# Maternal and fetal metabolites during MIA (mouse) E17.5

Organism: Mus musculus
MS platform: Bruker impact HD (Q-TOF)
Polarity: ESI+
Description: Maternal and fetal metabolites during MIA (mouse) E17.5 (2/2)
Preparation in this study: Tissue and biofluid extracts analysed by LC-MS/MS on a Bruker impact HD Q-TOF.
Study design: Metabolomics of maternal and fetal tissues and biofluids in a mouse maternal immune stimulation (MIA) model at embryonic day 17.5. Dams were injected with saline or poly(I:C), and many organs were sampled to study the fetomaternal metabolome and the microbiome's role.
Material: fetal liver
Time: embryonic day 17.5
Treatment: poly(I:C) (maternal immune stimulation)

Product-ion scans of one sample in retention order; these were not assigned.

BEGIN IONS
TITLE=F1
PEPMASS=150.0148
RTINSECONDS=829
117.965 37
127.990 23
128.023 23
131.002 20
132.006 47
132.105 28
134.956 24
139.965 25
144.980 21
150.014 100
END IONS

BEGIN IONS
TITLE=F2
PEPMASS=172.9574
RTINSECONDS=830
100.992 16
112.029 17
130.965 23
131.931 25
132.002 27
133.934 18
148.953 13
148.978 57
149.941 81
150.015 100
END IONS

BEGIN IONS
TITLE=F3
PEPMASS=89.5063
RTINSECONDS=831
77.998 2
82.998 1
86.981 2
87.004 100
88.005 5
END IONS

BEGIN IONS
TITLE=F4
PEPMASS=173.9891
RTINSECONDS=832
90.901 16
122.021 20
132.004 26
133.929 17
149.941 68
150.016 100
150.962 20
151.935 14
159.980 14
167.953 17
END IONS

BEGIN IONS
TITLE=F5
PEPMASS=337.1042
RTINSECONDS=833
192.977 10
224.948 10
232.928 14
261.904 12
266.958 11
276.925 11
290.993 12
305.889 12
307.267 12
337.103 100
END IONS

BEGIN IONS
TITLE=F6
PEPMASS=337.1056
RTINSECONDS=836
116.976 7
163.955 7
183.947 7
203.931 7
226.809 7
269.898 8
290.891 9
317.051 7
320.839 8
337.104 100
END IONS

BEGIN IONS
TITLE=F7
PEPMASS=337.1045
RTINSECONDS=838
136.061 15
188.873 8
223.005 7
257.987 7
270.997 7
277.140 6
284.930 6
287.991 6
310.929 8
337.109 100
END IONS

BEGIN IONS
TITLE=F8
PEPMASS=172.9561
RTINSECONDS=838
88.956 8
107.951 11
130.967 10
131.921 10
145.935 9
148.976 23
149.943 13
150.014 100
155.978 7
164.981 8
END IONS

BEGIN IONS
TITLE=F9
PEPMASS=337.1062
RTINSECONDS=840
192.984 10
195.121 11
216.937 11
244.945 17
249.896 11
294.002 16
295.005 11
299.940 16
301.943 11
337.105 100
END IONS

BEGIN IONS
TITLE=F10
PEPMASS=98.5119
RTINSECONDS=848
87.004 100
88.023 18
90.947 9
95.012 10
96.012 42
END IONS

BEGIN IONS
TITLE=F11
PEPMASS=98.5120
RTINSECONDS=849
78.000 26
80.037 42
87.004 93
95.993 23
96.009 100
END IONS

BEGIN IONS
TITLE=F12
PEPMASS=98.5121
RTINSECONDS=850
77.996 13
86.008 9
87.003 100
96.010 63
END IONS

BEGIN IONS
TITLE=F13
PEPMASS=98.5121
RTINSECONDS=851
81.031 12
86.004 14
87.004 78
88.942 12
90.947 8
95.011 11
96.009 100
END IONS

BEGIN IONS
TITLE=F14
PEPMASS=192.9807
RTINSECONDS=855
102.946 11
113.961 14
116.964 20
148.946 12
148.985 19
151.978 34
156.035 13
164.984 20
171.050 11
192.978 100
END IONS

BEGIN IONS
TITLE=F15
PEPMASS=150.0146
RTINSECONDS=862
86.956 6
98.974 6
103.042 9
120.030 15
125.963 11
131.929 7
133.115 17
146.028 7
147.032 12
150.015 100
END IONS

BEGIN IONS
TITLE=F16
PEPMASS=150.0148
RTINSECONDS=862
99.007 26
108.044 21
122.024 26
127.046 19
128.021 17
131.017 18
132.004 49
135.105 26
137.048 19
150.014 100
END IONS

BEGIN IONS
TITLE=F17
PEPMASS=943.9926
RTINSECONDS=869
167.030 10
492.753 8
679.173 9
687.518 7
750.800 7
778.768 8
782.692 12
851.802 11
922.021 7
943.992 100
END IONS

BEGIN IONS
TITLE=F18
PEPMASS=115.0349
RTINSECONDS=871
74.920 7
90.943 8
97.030 9
101.029 10
108.957 5
110.961 6
115.034 100
END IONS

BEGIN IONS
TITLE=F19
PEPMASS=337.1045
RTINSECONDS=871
99.115 8
112.018 8
116.948 9
151.102 9
152.966 7
171.974 8
205.982 9
249.902 8
335.169 11
337.106 100
END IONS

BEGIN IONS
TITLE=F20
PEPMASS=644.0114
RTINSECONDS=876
248.931 13
380.401 11
388.840 14
414.410 18
446.913 15
499.895 13
504.399 15
548.468 12
641.008 12
644.008 100
END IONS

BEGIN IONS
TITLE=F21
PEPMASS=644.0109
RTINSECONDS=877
136.059 9
298.970 11
316.917 13
407.845 10
429.880 10
442.311 10
469.304 10
512.319 10
522.841 11
644.009 100
END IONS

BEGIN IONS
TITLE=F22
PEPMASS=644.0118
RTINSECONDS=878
164.983 11
334.898 18
370.385 13
420.927 14
471.946 12
508.030 15
558.908 13
567.775 18
641.027 12
644.016 100
END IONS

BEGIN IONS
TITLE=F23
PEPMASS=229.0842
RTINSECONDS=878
124.958 19
146.963 22
159.971 33
163.943 26
181.951 77
186.957 29
193.016 30
204.967 100
205.966 23
229.088 58
END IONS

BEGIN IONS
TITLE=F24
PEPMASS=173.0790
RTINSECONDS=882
84.961 33
122.018 14
127.037 21
131.952 8
132.003 21
146.991 8
149.947 9
150.015 58
162.013 12
173.082 100
END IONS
